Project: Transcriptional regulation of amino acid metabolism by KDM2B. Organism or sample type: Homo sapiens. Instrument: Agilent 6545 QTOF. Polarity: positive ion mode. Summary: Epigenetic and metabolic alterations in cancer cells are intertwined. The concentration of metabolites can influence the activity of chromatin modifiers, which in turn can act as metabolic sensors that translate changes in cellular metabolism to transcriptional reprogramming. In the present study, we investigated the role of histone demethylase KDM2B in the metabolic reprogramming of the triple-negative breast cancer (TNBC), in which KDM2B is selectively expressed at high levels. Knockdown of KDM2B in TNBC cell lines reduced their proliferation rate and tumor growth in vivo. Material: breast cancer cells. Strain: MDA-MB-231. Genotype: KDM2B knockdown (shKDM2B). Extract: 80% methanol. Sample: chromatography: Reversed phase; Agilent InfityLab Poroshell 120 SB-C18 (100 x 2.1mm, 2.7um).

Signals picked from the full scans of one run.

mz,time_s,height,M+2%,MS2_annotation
470.144,112,1.3e7,3,C16H28N3O11S+
170.081,113,9.7e7,-,
152.070,113,4.1e6,-,C8H10NO2+
156.077,116,2.9e6,-,C6H10N3O2+
274.091,116,2.5e6,-,C11H16NO7+
174.160,117,5.0e6,-,
147.112,117,3.0e6,-,
203.102,117,4.1e6,-,C8H15N2O4+
130.050,118,3.2e8,1,
259.092,118,5.1e7,1,C10H15N2O6+
152.031,118,2.9e7,-,
281.074,118,1.5e7,1,
84.045,118,1.4e7,-,
229.974,118,2.2e6,16,
424.102,120,3.9e6,-,
162.076,120,2.5e6,-,C6H12NO4+
312.067,123,2.4e6,8,
190.071,124,2.5e7,1,
212.052,124,8.5e6,-,
401.116,124,4.1e6,3,
235.128,124,2.8e6,-,
172.060,124,2.1e6,-,
635.140,124,1.7e6,10,
307.083,125,9.7e7,-,
613.160,125,3.4e7,9,
308.081,125,8.2e6,-,
113.035,125,5.4e6,-,
245.076,125,5.2e6,-,
118.123,126,1.9e6,-,
230.186,127,6.9e6,-,
219.134,128,1.2e7,1,C9H19N2O4+
322.077,130,9.7e6,2,C11H16NO10+
164.984,133,2.4e6,-,
385.128,135,6.1e6,4,S-adenosylhomocysteine; C14H20N6O5S [M+H]+
401.124,135,4.3e6,4,
201.065,135,2.0e6,-,
193.068,135,1.6e6,-,
320.091,136,1.6e6,-,
182.081,137,2.7e8,-,
165.055,137,2.5e7,-,
136.076,137,2.3e7,-,
363.155,137,1.2e7,2,C18H23N2O6+
123.044,137,7.6e6,-,
204.063,137,7.1e6,-,
119.049,137,3.9e6,-,
147.044,137,3.3e6,-,C9H7O2+
91.054,137,2.2e6,-,
95.049,137,2.1e6,-,
344.133,137,1.8e6,3,
260.196,138,8.1e6,1,C12H26N3O3+
296.072,138,3.9e6,9,
338.101,139,6.1e6,5,C11H20N3O7S+
322.106,140,2.2e6,4,
388.109,140,2.3e6,-,
132.065,141,3.5e6,-,
156.138,142,2.1e6,-,C9H18NO+
132.102,154,6.3e8,-,
86.097,154,1.1e8,-,
263.195,154,6.5e6,-,C12H27N2O4+
154.083,154,5.2e6,-,
218.138,156,1.3e7,-,
268.103,156,9.0e6,1,
198.087,158,8.3e6,1,C8H12N3O3+
380.111,164,9.2e6,3,
132.102,165,6.6e8,-,
86.097,165,7.0e7,-,
263.195,165,6.7e6,-,C12H27N2O4+
154.083,165,4.5e6,-,
232.026,165,1.6e6,-,
284.098,172,5.6e6,1,C10H14N5O5+
150.968,172,2.7e6,-,
146.081,172,2.5e6,-,
322.105,172,1.8e6,-,
291.069,174,1.7e6,-,
269.088,174,2.9e7,1,C10H12N4O5 [M+H]+
137.045,174,2.8e7,-,
314.145,174,3.6e6,-,
537.167,174,2.0e6,4,
294.154,182,5.0e6,2,
261.144,189,1.6e6,-,
203.138,196,3.1e6,-,
181.987,197,1.8e6,-,
350.101,202,1.7e6,4,
162.058,212,3.1e6,-,
180.068,212,2.3e6,-,C6H14NO3S+
160.075,219,2.0e6,-,
147.091,234,2.2e6,-,
237.086,238,1.6e6,-,Formylkynurenine; C11H12N2O4 [M+H]+
166.086,238,7.5e8,-,
103.054,238,1.7e7,-,
188.068,238,3.5e6,-,
149.059,238,3.4e6,-,
107.049,238,2.8e6,-,
95.049,238,2.1e6,-,
297.029,238,1.7e6,-,
120.081,239,1.7e8,-,
331.164,239,2.0e7,2,Phenylalanine; C9H11NO2 [2M+H]+
131.049,239,3.8e6,-,
266.010,239,2.3e6,16,
263.095,247,1.8e6,-,
232.154,247,1.7e6,-,C11H22NO4+
328.138,252,3.2e6,2,
232.154,257,4.4e7,1,C11H22NO4+
219.134,257,2.0e6,-,Serylleucine; C9H18N2O4 [M+H]+
237.123,268,3.1e6,3,C12H17N2O3+
202.107,268,1.7e6,-,
220.118,269,1.5e8,1,
265.175,269,5.3e6,-,
291.172,269,3.0e6,-,
246.114,269,2.1e6,-,
242.099,269,2.0e6,-,
319.034,269,1.8e6,-,
203.139,270,6.6e6,-,
100.076,271,1.9e6,-,
195.122,276,2.5e6,-,
247.128,277,2.5e6,-,
233.149,277,1.8e6,-,
163.976,279,5.9e6,-,
261.144,280,4.3e6,1,
152.128,298,2.5e6,-,
146.117,313,5.2e6,-,
205.097,313,1.5e8,1,
188.070,313,4.8e7,1,
409.187,313,8.1e6,3,C22H25N4O4+
305.021,313,2.1e6,16,
159.091,313,1.9e6,-,
298.096,321,2.0e7,4,5'-methylthioadenosine; C11H15N5O3S [M+H]+
192.069,321,1.6e6,-,C7H14NO3S+
314.091,323,3.0e6,5,
208.063,323,2.0e6,-,
135.101,326,2.1e6,-,
295.129,331,2.2e6,1,
256.175,332,1.7e6,-,
246.169,340,4.1e6,-,
231.170,344,4.1e6,-,C11H23N2O3+
115.075,351,4.3e7,-,
132.102,351,5.5e6,-,
97.065,351,3.7e6,-,
180.102,352,3.4e6,-,
157.133,355,1.8e6,-,
114.092,359,7.8e6,-,C6H12NO+
180.065,360,3.2e6,-,C9H10NO3+
136.989,360,1.7e6,-,
335.105,367,4.8e6,4,
442.147,374,5.1e6,3,folic acid; C19H19N7O6 [M+H]+
300.201,376,2.1e6,-,C12H26O7 [M+NH4]+
234.133,381,4.3e7,1,
305.187,381,3.3e6,2,
279.190,381,2.7e6,-,
260.129,381,2.4e6,-,
454.247,383,3.2e6,-,
265.154,392,3.2e6,1,
194.081,398,7.7e6,-,C10H11NO3 [M+H]+
239.138,398,3.5e6,-,C12H19N2O3+
196.002,410,6.6e6,-,
245.185,411,2.0e6,-,
344.227,412,4.8e6,2,C14H30O8 [M+NH4]+
329.149,414,4.2e6,2,
149.117,416,2.6e6,-,
113.096,416,3.8e6,-,C7H13O+
219.112,418,1.6e6,-,
245.185,435,5.8e6,-,
388.254,444,7.8e6,3,
950.291,456,2.2e6,-,
950.489,456,1.8e6,-,
792.076,456,1.7e6,-,
950.090,456,1.6e6,-,
953.292,464,1.7e6,-,
646.626,467,3.8e6,-,
904.872,467,3.5e6,-,
565.923,467,3.2e6,-,
646.770,467,3.1e6,-,
905.072,467,3.0e6,-,
904.672,467,3.0e6,-,
754.227,467,2.9e6,-,
646.482,467,2.8e6,-,
566.048,467,2.8e6,-,
1130.839,467,2.7e6,-,
754.060,467,2.2e6,-,
646.911,467,2.2e6,-,
566.173,467,2.0e6,-,
905.272,467,1.9e6,-,
1130.587,467,1.8e6,-,
754.561,467,1.8e6,-,
1131.344,467,1.7e6,-,
565.799,468,2.7e6,-,
948.087,468,2.2e6,-,
790.240,468,1.9e6,-,
948.287,468,1.7e6,-,
790.073,468,1.7e6,-,
677.492,468,1.7e6,-,
677.638,468,1.6e6,-,
335.105,468,8.6e7,5,Penicillin G; C16H18N2O4S [M+H]+
947.886,469,1.7e6,-,
432.280,471,6.9e6,3,
279.169,480,7.3e6,-,C15H23N2O3+
620.036,482,3.0e6,-,
204.136,484,4.7e6,-,
407.264,484,4.5e6,3,
111.117,488,1.5e7,-,
129.127,488,2.3e6,-,
192.196,488,1.9e6,-,
476.307,496,5.4e6,4,
393.173,506,1.1e8,2,
520.333,517,3.6e6,5,undecaethylene glycol; C22H46O12 [M+NH4]+
185.164,519,4.5e6,-,
381.100,521,4.0e6,-,
335.105,528,1.6e6,5,Penicillin G; C16H18N2O4S [M+H]+
564.357,536,2.2e6,6,C24H54NO13+
163.133,537,1.1e7,-,
180.159,537,4.8e6,-,
117.091,537,2.2e6,-,
208.190,537,2.1e6,2,
185.164,538,4.5e6,-,
109.101,547,1.3e8,-,
127.112,547,2.8e7,-,C8H15O+
145.122,547,2.6e7,-,C8H17O2+
162.149,547,3.2e6,-,C8H20NO2+
234.187,547,2.9e6,-,
245.046,547,1.7e6,6,
167.104,547,1.6e6,-,
381.111,555,3.6e6,3,
444.281,556,1.7e6,-,C20H38N5O6+
199.180,563,4.5e6,-,
353.117,564,3.1e7,4,
309.126,567,2.7e7,4,
702.697,569,1.9e6,-,
163.133,571,5.5e6,-,
208.190,571,1.6e6,-,
218.211,575,2.9e6,-,
353.117,576,4.0e7,4,
254.102,577,1.8e6,-,
199.180,584,2.6e7,-,
191.127,584,2.3e6,-,C9H19O4+
337.259,586,1.8e6,-,
292.201,586,1.7e6,-,
335.105,591,4.1e6,5,C16H19N2O4S+
572.314,591,3.0e6,5,C22H46N5O12+
355.063,592,4.9e7,4,
171.149,592,7.6e6,-,
206.138,593,1.7e6,-,
199.180,604,1.1e7,-,C11H23N2O+
456.126,607,5.1e7,8,
130.123,607,1.6e6,-,
163.075,609,1.6e6,-,
169.133,616,7.5e6,-,
456.124,623,1.8e6,9,
216.159,643,1.9e6,-,
367.132,646,4.7e6,4,
456.127,653,5.7e7,8,
335.105,655,1.0e7,4,Penicillin G; C16H18N2O4S [M+H]+
380.164,655,6.0e6,4,
160.043,655,5.6e6,5,
352.132,655,2.8e6,5,C16H22N3O4S+
236.073,656,2.6e6,5,
367.132,661,5.0e6,4,
179.106,670,1.7e6,-,C11H15O2+
213.196,673,5.7e6,-,
367.132,679,2.5e6,4,
161.153,683,3.2e6,-,C9H21O2+
143.143,683,2.4e6,-,C9H19O+
223.144,684,2.5e6,4,
679.437,686,1.9e7,9,
340.222,686,1.0e7,-,
213.196,693,1.9e6,-,
133.101,701,1.1e7,-,C10H13+
300.277,705,5.0e6,-,
230.175,711,1.1e7,2,C12H24NO3+
212.164,711,5.0e6,-,
275.232,711,4.1e6,-,
88.076,719,5.8e6,-,
163.111,720,1.6e7,-,
482.235,721,2.1e6,3,
197.164,725,1.6e6,-,
246.242,726,2.3e6,-,
227.211,727,4.4e6,-,C13H27N2O+
216.195,730,4.0e6,-,C12H26NO2+
191.164,730,1.6e6,-,
223.096,734,5.8e6,-,
177.054,734,4.5e6,-,
268.153,734,2.6e6,-,
227.211,736,6.8e6,-,C13H27N2O+
241.226,736,4.4e6,-,
251.127,736,2.7e6,-,C14H19O4+
240.159,745,1.6e6,-,
232.190,748,1.7e6,-,C12H26NO3+
307.096,753,1.9e6,-,C19H15O4+
241.227,756,1.8e7,1,
268.153,757,9.0e6,-,
296.185,757,2.7e6,-,
272.185,762,2.1e6,-,
197.164,762,1.9e6,-,C11H21N2O+
255.158,762,1.6e6,-,
837.531,764,2.5e7,13,
419.269,764,1.6e7,-,
158.154,766,6.9e7,-,
203.211,766,2.9e6,-,
179.106,768,3.9e6,-,
244.190,770,1.5e8,1,
226.180,770,5.9e7,1,C13H24NO2+
289.248,770,3.5e7,1,
258.206,770,7.8e6,-,
266.172,770,3.4e6,-,C13H25NNaO3+
198.185,770,3.3e6,-,C12H24NO+
487.373,770,2.0e6,5,
240.195,770,1.9e6,-,C14H26NO2+
273.205,770,1.7e6,-,
330.136,770,1.6e6,-,
412.261,779,3.2e6,-,
419.269,781,2.0e8,-,
837.531,781,1.0e8,13,
228.195,781,9.0e6,-,
441.797,781,4.8e6,-,
430.259,781,2.8e6,-,
225.148,782,1.8e6,-,
421.317,786,1.0e8,4,
451.327,786,9.9e6,4,
796.568,786,3.7e6,14,
477.378,786,1.9e6,-,
398.240,786,1.6e6,-,
393.285,787,2.6e8,3,
376.259,787,1.1e8,3,
768.539,787,2.8e7,13,
408.285,787,5.2e6,4,
751.509,787,3.6e6,13,
463.327,788,3.3e6,5,
449.347,788,8.5e6,-,
175.090,793,1.8e6,-,
88.076,795,5.9e6,-,
241.227,798,3.2e6,-,C14H29N2O+
427.267,802,1.7e6,-,
211.180,805,3.3e6,-,
311.184,816,1.1e7,2,
356.243,816,2.3e6,-,
411.271,821,4.8e6,-,
211.180,821,4.6e6,-,C12H23N2O+
295.190,826,3.5e6,-,C17H27O4+
463.294,830,3.6e6,-,
274.273,831,8.1e6,-,
149.012,831,3.9e6,-,
195.101,832,1.1e7,-,
167.070,832,1.7e6,-,
260.185,835,1.7e6,-,C13H26NO4+
528.667,836,2.9e6,-,
294.227,839,3.4e6,-,
785.490,839,2.0e6,-,
241.227,841,3.1e6,-,
230.248,843,2.7e6,-,
332.149,844,2.8e6,-,
290.268,844,2.1e6,-,C16H36NO3+
305.221,844,3.4e6,2,
262.201,846,1.9e6,-,
200.237,846,1.6e6,-,C13H30N+
172.169,848,2.3e6,-,
258.206,851,1.2e7,-,
251.127,851,1.7e6,-,
432.238,853,9.0e6,4,
415.211,853,3.0e6,4,
460.268,853,1.8e6,5,
230.248,854,2.8e7,1,
269.258,857,1.6e6,-,C16H33N2O+
283.274,857,1.6e6,-,
293.174,864,5.4e6,-,C17H25O4+
272.221,868,1.8e6,-,
291.101,869,2.0e6,-,
325.200,870,1.6e6,-,
228.195,877,1.4e7,-,C13H26NO2+
242.211,877,5.8e6,-,
304.299,880,8.4e6,2,
269.258,880,1.9e6,-,
343.295,896,4.4e6,3,C19H39N2O3+
277.179,898,2.2e6,-,C17H25O3+
161.096,898,1.8e6,-,
239.211,898,2.0e6,-,
327.078,899,1.1e7,-,
344.104,899,2.3e6,-,
186.185,901,2.2e6,-,C11H24NO+
296.222,904,5.6e7,2,
107.049,904,4.5e6,-,
302.304,906,1.6e6,-,
235.169,907,1.7e7,-,
427.117,910,2.9e7,5,
332.330,910,2.5e6,-,
242.284,912,2.5e6,-,
269.258,912,1.8e6,-,
298.346,913,2.2e6,-,
279.206,914,1.4e8,1,C16H27N2O2+
219.174,914,1.5e7,-,
324.263,914,3.9e6,-,
557.406,914,2.3e6,-,C32H53N4O4+
277.179,916,1.0e7,-,
291.195,916,1.7e6,-,
249.184,916,2.3e7,1,
271.226,922,2.2e6,-,
257.210,922,2.1e6,-,
258.279,923,8.4e7,2,
332.330,923,7.6e6,3,
498.268,923,2.5e6,7,
360.180,923,2.0e6,-,
343.153,923,1.6e6,-,
